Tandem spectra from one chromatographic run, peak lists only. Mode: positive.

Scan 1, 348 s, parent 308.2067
164.1940:6 179.2018:4 250.2579:5 262.2712:7 266.2947:4 272.3048:9 273.3372:4 276.1447:15 290.2311:100 291.2547:31

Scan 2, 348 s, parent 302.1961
97.0646:15 99.0439:27 102.0911:31 113.0597:9 115.0751:7 123.1164:15 127.0750:7 157.0852:13 246.1227:23 275.1745:100

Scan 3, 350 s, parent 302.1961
97.0986:5 157.0264:5 167.0823:5 227.1323:12 246.2527:15 267.0945:19 270.2365:5 275.2793:12 284.3354:31 285.1978:100

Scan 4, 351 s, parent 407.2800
88.0958:30 304.1859:100 305.1781:79 334.2795:22 347.2706:62 349.2428:22 372.2567:17 375.1496:26 389.2971:75 390.2944:35

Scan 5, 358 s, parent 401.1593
119.0257:5 255.1822:3 265.1473:100 266.0210:4 313.2921:3 327.2106:3 369.3615:5 371.2719:18 383.2144:99 384.3344:4

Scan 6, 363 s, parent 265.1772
149.0079:19 195.0917:17 205.1004:9 207.1157:9 219.0978:15 223.1432:9 229.1537:10 233.1040:53 237.1172:8 247.1107:100

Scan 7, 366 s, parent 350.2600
266.1866:14 287.2780:12 290.3253:15 292.2509:60 304.2891:9 314.2918:13 315.2114:12 318.3044:28 332.2593:100 333.2841:50

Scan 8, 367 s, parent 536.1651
149.0445:50 167.0550:16 195.0983:13 265.1765:11 281.0505:60 299.0611:100 309.2024:33 344.9753:18 359.0278:16 415.0355:47

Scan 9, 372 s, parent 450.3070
387.3080:11 391.3607:23 392.2752:100 394.0595:7 414.1721:9 415.2933:15 418.2466:16 431.5266:8 432.3250:48 433.2258:31

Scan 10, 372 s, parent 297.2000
102.0911:35 112.0390:8 195.1093:11 196.0961:100 219.1573:4 227.1245:6 233.1502:8 253.1903:40 265.1765:10 279.1563:4

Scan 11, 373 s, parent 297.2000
102.0529:9 195.1333:6 196.0623:100 196.8179:6 227.0932:8 237.1454:5 251.1825:5 253.1856:29 265.2104:33 279.2124:40

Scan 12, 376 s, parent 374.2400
291.2337:55 300.2019:16 311.3161:16 314.2690:14 318.2955:13 329.1911:11 339.2620:21 342.3232:14 356.2538:70 357.2235:100

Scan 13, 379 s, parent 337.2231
253.0828:3 277.2161:5 279.2338:4 291.1635:3 301.2594:3 305.2114:5 309.1779:2 319.2303:28 320.1898:100 320.9426:2

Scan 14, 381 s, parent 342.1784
91.0196:8 92.0701:6 212.9283:14 236.1695:10 258.1739:7 297.2083:7 307.2364:9 310.3367:15 324.2723:46 325.1616:100

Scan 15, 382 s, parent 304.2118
149.0591:3 154.1222:1 220.1069:3 220.1444:4 221.1269:4 228.1452:3 230.1242:1 233.1501:67 234.1538:100 286.1790:4

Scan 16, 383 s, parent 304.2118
113.1158:8 127.0111:13 211.1719:70 233.1122:68 234.1511:85 251.2166:18 269.1311:23 272.2569:14 286.1577:100 287.1634:52

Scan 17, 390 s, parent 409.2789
292.2049:14 293.1920:21 332.3485:3 333.3266:6 349.2325:3 351.2353:2 361.2818:3 377.2317:3 391.3603:13 392.2678:100

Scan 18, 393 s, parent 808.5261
199.1126:22 331.2365:8 375.2283:4 463.3636:3 621.4271:6 639.4625:6 709.5709:13 726.5778:6 727.5624:100 728.1857:4

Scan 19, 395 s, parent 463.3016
157.0801:21 369.2105:81 376.3768:13 387.2969:54 403.2410:16 405.2000:74 431.2854:24 444.5103:14 445.3118:85 446.2528:100

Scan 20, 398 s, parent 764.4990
199.0922:19 331.2104:10 375.2846:4 507.4624:3 577.4603:7 579.7133:4 595.4636:7 665.5266:10 682.4110:4 683.5055:100

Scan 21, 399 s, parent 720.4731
199.0508:18 331.2552:11 375.2116:5 533.3889:5 551.3210:9 621.5093:8 639.4459:100 679.5597:5 702.4652:3 703.5116:4

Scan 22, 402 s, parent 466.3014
379.3467:11 393.3441:11 406.3602:10 408.3773:41 419.3994:25 431.3639:10 434.2698:10 448.3400:100 449.2377:48 466.3053:21

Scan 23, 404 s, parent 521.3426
181.0156:25 215.0867:51 339.1703:54 409.2665:16 427.2706:20 445.2141:100 461.2716:17 463.3836:72 489.3687:67 503.2725:42

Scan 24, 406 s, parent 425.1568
309.2763:5 351.3423:8 354.3292:8 365.3015:9 367.3499:6 379.4010:5 390.3559:19 393.2646:6 407.3862:25 408.3131:100

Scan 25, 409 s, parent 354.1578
222.2255:13 256.2126:10 280.1705:8 294.2157:11 296.3319:13 318.3051:15 322.3173:11 335.3466:17 336.2511:100 337.2432:27

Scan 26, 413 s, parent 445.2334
255.1154:7 295.1554:15 329.2431:10 385.1042:10 387.2359:9 413.2697:17 415.2343:6 427.3127:21 428.3583:6 429.1107:100

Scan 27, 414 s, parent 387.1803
105.0655:100 119.0064:8 127.0146:20 145.0152:6 233.0882:9 245.0938:7 263.1070:26 265.1399:16 281.1079:72 369.2351:10

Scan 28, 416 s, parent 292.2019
164.2065:15 209.1364:32 218.2057:7 221.2457:5 232.2283:5 236.2739:7 260.2808:6 264.2036:7 274.2061:100 275.1476:23

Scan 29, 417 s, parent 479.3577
292.2064:14 392.2730:100 419.2768:16 421.3108:35 444.3961:10 447.2695:16 461.3602:47 462.3578:63 470.7862:15 479.3594:34

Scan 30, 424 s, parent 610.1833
149.0444:17 221.0835:24 239.0941:15 281.0503:13 285.0089:27 299.0609:20 355.0688:100 400.9837:10 415.0353:10 418.9943:7

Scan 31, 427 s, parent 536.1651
149.0444:53 167.0550:16 221.0835:11 223.0628:10 281.0504:61 299.0609:100 341.0170:8 344.9752:24 359.0274:16 415.0354:42

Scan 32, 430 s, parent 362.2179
278.0631:100 278.1586:13 279.0467:87 279.1710:19 288.0476:20 288.1699:20 292.2010:85 320.1968:29 344.1108:10 344.2319:60

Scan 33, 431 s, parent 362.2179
99.1077:9 113.1036:9 123.0576:12 169.0977:17 215.0467:7 279.0613:7 320.3642:7 330.2556:10 344.2759:67 345.2125:100

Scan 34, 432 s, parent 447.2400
289.0434:40 345.3100:15 387.3001:28 388.2857:37 389.2651:28 402.2682:16 415.3091:23 429.3659:52 430.2986:26 431.0998:100

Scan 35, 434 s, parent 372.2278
270.2626:4 288.1883:100 289.1269:12 309.2126:4 327.2580:10 337.3127:5 340.2758:5 354.2874:38 355.2153:57 356.0926:5

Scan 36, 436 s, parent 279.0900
201.0459:1 204.1212:1 219.0559:1 232.0725:1 247.0958:1 249.1119:1 260.1837:1 279.0928:100

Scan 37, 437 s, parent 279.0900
149.0030:7 205.0834:33 219.1763:8 221.2078:12 233.1680:14 243.1097:17 247.2005:9 251.1585:7 260.3091:9 261.1902:100

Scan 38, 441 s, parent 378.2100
102.1193:100 115.0272:11 239.2754:10 292.2610:12 294.1869:24 332.2111:15 343.3593:13 346.2058:14 360.2679:94 361.2259:72

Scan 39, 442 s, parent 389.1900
105.0387:92 106.0117:53 126.9901:18 264.0646:18 265.1028:29 282.0931:39 283.1032:64 333.2014:100 371.2881:64 372.2579:15

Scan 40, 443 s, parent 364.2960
138.0908:73 224.1642:58 277.1906:71 280.1641:55 293.2037:61 306.1800:37 308.1958:46 318.1799:100 336.1917:50 345.2357:52

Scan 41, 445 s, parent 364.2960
88.0825:100 248.2097:3 277.2539:5 280.1461:11 306.2509:4 308.2343:4 332.1713:4 336.2840:3 346.2637:27 347.2840:14

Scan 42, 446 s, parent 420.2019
283.2695:17 292.2805:45 318.1992:16 336.1809:13 374.2978:20 375.3264:14 385.2932:13 388.3764:19 402.3183:67 403.2281:100

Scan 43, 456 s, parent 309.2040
195.1250:3 239.0356:4 249.1038:5 251.1782:4 263.2398:6 267.1656:3 273.2286:6 277.1592:16 291.2046:47 309.2041:100

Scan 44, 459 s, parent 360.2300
277.1582:27 286.2401:7 302.2698:5 303.2051:11 304.2261:7 315.2950:9 325.3003:12 328.2161:6 342.2825:100 343.2486:50

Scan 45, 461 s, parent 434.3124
292.2395:22 371.3003:5 376.3060:100 387.4211:6 388.2375:18 389.2380:88 392.3687:39 406.4386:7 416.3084:25 417.3183:14

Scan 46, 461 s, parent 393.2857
106.8911:4 164.1068:6 186.1952:3 218.1569:3 308.1958:21 310.1750:18 362.2055:3 376.2195:5 376.2513:7 377.2615:100

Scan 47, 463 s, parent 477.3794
102.1296:100 375.3079:3 376.3447:24 377.3357:3 390.3630:3 417.3511:2 432.3755:3 445.2970:3 459.3290:10 460.3867:7

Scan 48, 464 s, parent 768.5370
393.2938:68 627.7460:42 667.4869:39 687.5554:71 708.6075:36 733.6484:70 736.6631:81 737.5044:37 750.3960:95 751.4971:100

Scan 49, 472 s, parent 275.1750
149.0563:11 215.0967:19 217.1470:16 218.2003:8 219.0857:100 229.2156:13 233.1442:18 239.2517:8 247.1333:26 257.1668:76

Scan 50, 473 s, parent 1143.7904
445.4250:100 577.3989:82 753.5043:40 829.4309:60 966.2039:50 1023.7643:78 1082.6970:42 1083.8640:43 1107.2008:38 1112.7665:60

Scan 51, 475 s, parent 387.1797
105.0525:100 119.0299:6 127.0096:19 145.0101:6 233.0939:7 245.0866:6 263.0893:27 265.1055:16 281.0819:69 369.2361:6

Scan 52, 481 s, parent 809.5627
434.2464:100 624.7138:52 679.4181:29 709.4944:24 722.9508:25 749.3964:23 777.4178:38 778.9331:24 791.7769:58 792.5746:23

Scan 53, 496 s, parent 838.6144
631.7507:5 653.7041:100 719.7197:5 740.6978:5 751.6116:9 802.8452:4 807.4769:11 816.0020:5 820.6034:8 821.7159:17

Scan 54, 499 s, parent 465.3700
335.1936:24 376.3813:50 377.3031:81 378.3045:100 403.3430:8 405.2935:14 407.3448:7 433.3028:7 447.3656:49 448.3899:22

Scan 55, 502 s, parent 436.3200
98.9835:5 102.0910:9 126.1576:3 202.1068:9 302.1769:5 358.0491:3 376.2590:10 377.2610:100 378.2620:4 414.3471:3

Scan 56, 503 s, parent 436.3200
335.0411:1 376.2838:33 377.2808:100 378.2545:10 400.3406:1 404.2698:1 418.2220:6 419.3512:9

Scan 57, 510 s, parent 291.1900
149.1625:19 209.1619:94 218.2794:21 231.1500:14 245.1433:22 249.2758:14 255.3160:17 263.2372:18 273.2018:100 274.2148:60

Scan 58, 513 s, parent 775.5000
171.1372:5 172.1411:1 382.2056:2 398.2401:59 399.2436:100 400.2463:56

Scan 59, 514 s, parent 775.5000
398.2854:53 399.2787:100 400.2641:67 401.1397:2 590.6282:1 757.6979:2 758.6273:4

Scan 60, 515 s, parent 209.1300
125.0279:12 126.0433:44 135.1467:9 149.1715:9 153.1169:11 163.2017:9 167.1921:7 181.2040:11 191.1364:100 191.9740:6

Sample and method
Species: Homo sapiens
Instrument: LTQ Orbitrap Velos
Study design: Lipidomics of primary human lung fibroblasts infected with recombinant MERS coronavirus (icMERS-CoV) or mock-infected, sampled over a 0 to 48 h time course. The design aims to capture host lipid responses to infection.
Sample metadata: method: lipidomics LC-MS/MS, HSST3 column, positive mode; time: 12 h; treatment: icMERS-CoV infection; material: primary lung fibroblasts
Dataset: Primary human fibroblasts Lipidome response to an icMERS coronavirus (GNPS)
